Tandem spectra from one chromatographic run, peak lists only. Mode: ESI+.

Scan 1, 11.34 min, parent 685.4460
667.467|472
667.661|5
667.801|436
668.137|190
668.470|43
668.803|9
682.461|6
685.447|999

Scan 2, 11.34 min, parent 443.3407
129.989|38
179.069|37
259.033|21
315.105|27
333.109|32
337.110|25
389.177|37
441.322|37
443.341|999

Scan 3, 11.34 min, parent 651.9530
108.087|56
117.090|55
137.107|49
157.125|52
158.964|73
175.135|69
186.125|29
226.953|115
242.932|31
243.945|58
337.108|999
338.112|158
389.255|50
409.278|50
447.305|69
467.320|32
505.336|56
621.409|43
648.120|68
648.451|510
648.785|502
648.942|52
649.127|229
649.459|141
649.785|32
651.954|940

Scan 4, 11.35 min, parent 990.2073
117.092|7
157.104|7
226.954|31
362.932|7
430.917|8
447.305|6
621.429|9
679.477|8
853.605|7
911.643|8
988.690|10
990.205|999

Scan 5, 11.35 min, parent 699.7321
90.978|54
158.966|141
226.955|691
294.944|44
362.936|112
419.260|95
663.207|51
663.458|77
667.468|268
667.799|446
668.136|428
668.469|249
676.797|126
677.138|54
677.468|86
680.474|54
680.730|51
680.979|57
684.971|70
685.227|97
685.467|44
695.979|50
696.231|111
696.478|158
696.731|102
696.976|67
697.232|44
697.489|57
699.732|999

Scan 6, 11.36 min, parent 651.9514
87.047|35
90.977|27
108.087|97
115.076|58
117.090|40
158.967|86
226.955|136
233.178|30
337.110|880
338.112|168
339.120|34
389.261|29
505.341|30
621.434|34
648.452|378
648.577|37
648.787|240
648.941|30
649.117|108
649.193|50
649.460|78
649.794|41
651.953|999

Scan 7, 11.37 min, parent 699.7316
90.978|42
158.966|150
226.922|49
226.955|590
294.946|38
362.937|48
419.260|119
663.211|61
663.455|66
667.470|263
667.800|491
668.134|351
668.470|171
668.799|61
676.801|98
677.135|88
677.469|96
677.806|48
680.983|56
684.273|61
684.662|54
684.871|52
685.220|63
685.472|73
685.724|42
695.982|81
696.230|169
696.484|121
696.731|56
696.979|66
697.561|64
699.731|999

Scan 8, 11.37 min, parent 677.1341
90.978|40
129.988|44
226.953|80
265.966|72
337.110|248
365.141|428
366.144|130
380.247|54
439.211|41
495.271|246
551.336|265
552.341|57
607.401|211
608.405|58
661.795|47
662.967|64
663.208|155
663.459|246
663.713|49
664.464|47
673.464|46
673.795|48
673.966|478
674.127|48
674.214|908
674.394|40
674.467|525
674.715|341
674.963|160
675.214|86
675.461|72
677.132|999

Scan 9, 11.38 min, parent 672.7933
158.964|24
226.953|57
265.969|69
648.115|36
648.447|36
652.201|40
661.462|28
661.802|30
667.477|28
667.798|73
668.138|104
668.471|161
668.804|282
669.139|999
669.350|23
669.472|522
669.709|23
669.805|149
669.958|34
670.151|30
670.210|35
670.452|30
670.714|24
670.954|42
671.202|38
672.796|173

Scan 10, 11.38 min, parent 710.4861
365.140|256
366.145|96
551.343|20
607.393|23
667.466|859
667.800|999
668.050|23
668.133|643
668.471|297
668.806|98
669.148|24
674.473|23
686.143|126
686.473|145
686.814|472
687.148|436
687.482|239
687.819|72
688.153|46
688.474|20
693.281|33
693.462|21
693.666|45
694.077|22
696.478|25
699.487|27
706.978|59
707.233|36
707.498|209
707.971|22
708.504|90
710.490|518

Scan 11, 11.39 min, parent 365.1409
90.978|411
105.033|21
158.966|289
159.970|20
163.078|25
226.954|115
243.102|50
363.220|25
365.141|999

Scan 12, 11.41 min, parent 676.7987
158.966|53
226.951|111
265.966|101
337.108|435
338.113|97
351.225|36
365.140|781
366.143|130
380.250|34
409.270|43
438.292|55
447.296|31
495.271|52
551.329|38
607.401|33
661.464|42
661.794|51
662.957|100
663.211|44
663.460|90
663.706|55
673.127|43
673.465|78
673.786|32
673.963|332
674.216|657
674.466|451
674.546|50
674.715|259
674.969|108
675.220|40
676.798|999

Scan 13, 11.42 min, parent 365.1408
90.978|441
158.966|317
161.019|27
226.955|128
243.103|78
363.221|18
365.141|999

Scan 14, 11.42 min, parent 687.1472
389.254|6
438.294|8
467.314|6
621.431|6
667.465|514
667.800|519
668.135|290
668.470|111
668.804|39
669.135|10
679.468|6
684.259|10
684.464|16
684.663|12
684.718|7
684.862|14
684.971|28
685.052|6
685.222|27
685.445|173
685.551|7
687.148|999

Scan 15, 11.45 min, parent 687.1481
438.294|5
467.315|8
621.432|6
667.466|195
667.801|181
668.136|97
668.467|43
668.803|12
684.258|5
684.457|12
684.663|9
684.716|6
684.868|7
684.970|13
685.061|6
685.219|14
685.447|40
687.148|999

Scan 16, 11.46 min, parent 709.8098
365.141|294
366.146|69
667.467|164
667.798|161
668.137|86
668.464|33
686.142|68
686.474|64
686.813|939
687.046|16
687.148|999
687.344|15
687.395|20
687.483|611
687.815|333
688.154|123
688.486|41
689.236|19
693.270|25
693.468|30
693.686|19
693.871|23
706.488|45
706.730|44
706.979|35
707.232|30
707.495|130
707.737|21
707.978|29
708.062|15

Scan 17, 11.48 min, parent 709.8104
226.953|11
365.140|133
366.143|39
667.465|78
667.799|75
668.135|38
686.138|47
686.476|62
686.654|11
686.813|959
687.000|10
687.147|999
687.292|15
687.481|639
687.817|331
688.149|157
688.482|32
689.223|17
693.069|10
693.271|18
693.471|17
693.669|14
706.486|20
706.726|22
706.982|16
707.229|12
707.500|79
707.730|17
707.978|14

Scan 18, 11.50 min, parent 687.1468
667.464|40
667.800|36
668.133|22
668.466|8
684.459|6
684.665|5
685.449|9
687.147|999

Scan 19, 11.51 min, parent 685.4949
389.258|208
409.269|155
438.293|272
438.794|133
447.298|193
467.316|189
496.338|244
496.836|141
505.339|183
563.384|154
621.428|174
667.465|999
667.801|995
668.132|406
679.467|225
682.210|137

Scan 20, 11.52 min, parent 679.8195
117.093|85
157.106|60
175.134|77
337.109|423
338.112|79
342.224|61
351.230|97
365.141|999
366.144|241
371.243|60
380.252|194
380.755|67
389.257|149
409.274|218
409.773|83
438.293|262
438.795|109
447.298|204
467.314|242
467.820|133
496.336|140
496.837|90
505.345|73
525.358|145
563.381|84
583.402|70
621.423|93
663.206|92
663.460|89
676.796|515
677.133|712
677.465|595
677.715|173
677.798|240
677.969|103
678.221|89

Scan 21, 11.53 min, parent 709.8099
365.140|69
366.143|12
667.468|15
667.798|13
686.138|17
686.476|16
686.702|12
686.813|944
687.002|14
687.148|999
687.374|11
687.481|681
687.816|300
688.151|114
688.486|42
706.486|13
707.502|29

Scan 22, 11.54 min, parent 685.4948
380.251|393
389.256|347
409.270|355
438.293|513
447.297|522
467.316|574
467.815|282
496.336|359
505.341|390
563.382|354
621.427|449
667.464|999
667.799|759
668.134|521
679.469|469

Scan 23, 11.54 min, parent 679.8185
117.093|116
175.134|89
186.126|124
313.204|90
331.216|84
337.109|447
351.230|132
365.141|999
366.143|223
371.244|86
380.250|279
389.254|195
409.273|300
409.775|128
429.285|82
438.294|329
438.798|200
447.301|205
467.314|296
467.819|146
496.337|222
496.838|144
505.340|117
525.357|170
525.860|99
554.374|141
554.881|95
563.384|90
663.206|113
676.800|422
677.133|567
677.469|455
677.721|219
677.801|150
677.970|182
678.213|110

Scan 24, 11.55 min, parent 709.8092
365.139|45
366.144|14
686.143|12
686.465|12
686.813|923
687.147|999
687.481|684
687.816|336
688.150|126
688.486|41
706.487|12
706.734|11
707.493|25

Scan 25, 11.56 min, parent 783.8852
226.952|17
438.294|9
525.360|11
686.810|27
687.148|21
687.483|14
687.826|9
737.513|10
747.012|26
747.263|38
747.510|22
747.767|13
764.870|14
765.538|9
765.771|12
766.024|9
769.028|61
769.274|80
769.526|61
769.774|54
770.027|25
770.269|13
770.516|10
779.893|11
780.030|57
780.215|20
780.282|144
780.535|180
780.783|135
781.032|55
781.286|22
781.530|20
781.782|9
782.021|11
782.290|9
783.886|999

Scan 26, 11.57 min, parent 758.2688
216.927|31
226.951|71
265.966|32
686.814|311
687.147|426
687.483|271
687.757|35
687.816|149
688.143|34
699.482|26
710.980|28
721.493|78
721.744|131
721.993|76
722.245|72
732.755|30
739.503|31
743.506|65
743.747|133
744.010|120
744.250|71
744.525|29
747.017|51
747.262|45
754.514|212
754.757|141
754.892|27
755.017|213
755.266|175
755.524|77
755.602|28
755.753|40
755.997|32
756.491|35
756.585|25
758.270|999

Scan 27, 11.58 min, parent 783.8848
226.953|17
265.962|10
438.293|10
467.313|10
496.338|9
554.375|10
583.903|9
686.816|23
687.144|30
687.475|17
687.812|18
733.006|8
747.010|22
747.259|30
747.510|33
747.764|19
748.010|9
764.533|8
769.027|31
769.272|72
769.527|69
769.774|43
770.024|29
770.279|11
780.028|45
780.282|142
780.534|149
780.620|11
780.781|117
781.034|49
781.287|23
781.529|11
782.021|11
782.286|9
783.885|999

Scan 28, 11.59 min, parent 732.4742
158.965|14
226.953|50
686.811|794
687.147|999
687.319|13
687.480|608
687.816|295
688.151|129
688.480|48
688.813|14
689.507|16
699.482|35
699.726|56
699.981|43
700.227|26
700.478|15
706.155|24
706.501|17
706.834|20
707.162|11
710.744|11
711.739|13
728.735|14
728.996|29
729.246|12
729.490|30
729.745|15
729.828|16
730.166|215
730.504|283
730.635|14
730.836|230

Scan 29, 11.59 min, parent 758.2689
216.921|44
226.954|148
265.966|40
686.809|402
687.148|689
687.482|345
687.813|193
688.154|72
689.520|49
710.479|43
721.489|97
721.752|83
721.992|82
722.243|50
722.496|48
738.515|50
739.011|44
743.502|43
743.750|124
744.005|164
744.260|71
744.514|48
747.006|71
747.270|35
747.518|35
754.513|147
754.766|183
754.839|37
755.019|180
755.269|146
755.520|70
755.620|40
755.758|39
756.008|35
756.502|39
758.268|999

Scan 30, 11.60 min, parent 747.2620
226.955|60
686.814|238
687.143|339
687.481|439
687.813|321
688.155|148
688.486|76
699.972|57
710.480|169
710.740|187
710.987|198
711.236|158
711.492|103
732.498|167
732.750|269
733.001|403
733.251|116
733.502|106
736.253|46
743.506|253
743.756|451
744.008|408
744.263|303
744.514|224
744.758|55
745.168|75
745.241|62
745.509|122
747.265|999

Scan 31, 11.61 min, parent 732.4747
226.954|42
686.810|911
687.147|999
687.271|13
687.361|16
687.480|661
687.814|365
688.146|118
688.487|40
688.719|15
689.519|22
699.478|27
699.734|40
699.979|37
700.232|18
700.480|14
702.076|13
706.162|26
706.491|26
706.815|19
707.157|14
710.736|16
711.489|15
728.743|16
728.999|30
729.248|22
729.494|23
729.753|16
730.168|242
730.500|302
730.835|193

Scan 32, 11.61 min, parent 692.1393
158.967|21
216.924|27
226.954|53
667.462|83
667.799|107
668.136|73
668.467|44
675.663|20
677.468|18
677.717|28
677.965|25
678.224|20
687.144|51
687.478|74
687.815|133
688.148|255
688.362|18
688.482|999
688.604|17
688.722|326
688.818|396
688.971|316
689.153|127
689.224|214
689.478|108
689.729|49
689.973|22
690.215|22
690.460|23
692.138|155

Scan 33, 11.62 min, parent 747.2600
158.966|38
226.955|112
686.813|209
687.146|264
687.480|458
687.760|54
687.815|346
688.140|117
688.494|61
688.728|43
710.492|100
710.738|204
710.987|166
711.242|71
711.488|49
730.163|53
731.489|75
732.497|121
732.750|210
733.004|186
733.246|160
733.498|59
736.256|45
743.502|160
743.758|436
744.010|574
744.170|47
744.257|237
744.510|108
744.756|79
744.858|57
744.988|85
745.182|78
745.506|97
747.259|999

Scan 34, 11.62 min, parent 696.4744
90.979|56
216.920|58
218.920|61
226.954|254
621.420|62
677.473|142
677.711|199
677.969|226
678.210|90
680.473|122
680.725|133
680.981|79
681.477|80
684.455|96
684.659|71
692.807|85
693.054|88
693.144|135
693.270|160
693.467|301
693.593|73
693.659|111
694.056|74
694.586|60
694.721|58
696.476|999

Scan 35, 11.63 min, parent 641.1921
129.986|112
197.973|53
216.920|45
226.951|62
283.265|65
311.297|53
325.206|46
333.209|85
637.574|53
637.623|47
637.697|104
637.937|87
638.186|100
638.223|115
638.430|114
638.488|47
638.525|82
638.593|158
639.399|166
639.548|107
641.193|999

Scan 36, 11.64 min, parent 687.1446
686.469|7
686.810|913
687.145|999
687.479|671

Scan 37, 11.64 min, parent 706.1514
158.965|15
226.953|39
365.140|28
686.811|983
686.995|10
687.145|999
687.301|10
687.480|602
687.815|262
688.148|79
688.477|29
688.718|19
688.975|15
689.228|10
706.158|73

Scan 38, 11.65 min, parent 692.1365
216.924|22
226.953|41
667.464|67
667.798|50
668.129|27
668.463|22
675.856|15
677.454|32
677.715|37
677.966|29
678.213|21
687.148|53
687.480|73
687.815|143
688.150|296
688.481|999
688.724|403
688.818|379
688.973|424
689.041|22
689.152|150
689.225|229
689.475|147
689.729|58
689.960|25
690.205|24
690.457|24
690.557|16
692.136|108

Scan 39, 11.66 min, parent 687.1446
686.475|6
686.810|915
687.009|6
687.144|999
687.479|679

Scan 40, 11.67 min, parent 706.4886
226.953|32
365.139|30
686.811|999
687.145|992
687.480|555
687.814|246
688.149|79
688.476|31
688.723|24
688.973|11
706.492|100

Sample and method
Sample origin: Homo sapiens
Acquired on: impact
Sample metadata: method: C18 RP-UHPLC, positive mode, Bruker Maxis Impact; material: Stool
Title: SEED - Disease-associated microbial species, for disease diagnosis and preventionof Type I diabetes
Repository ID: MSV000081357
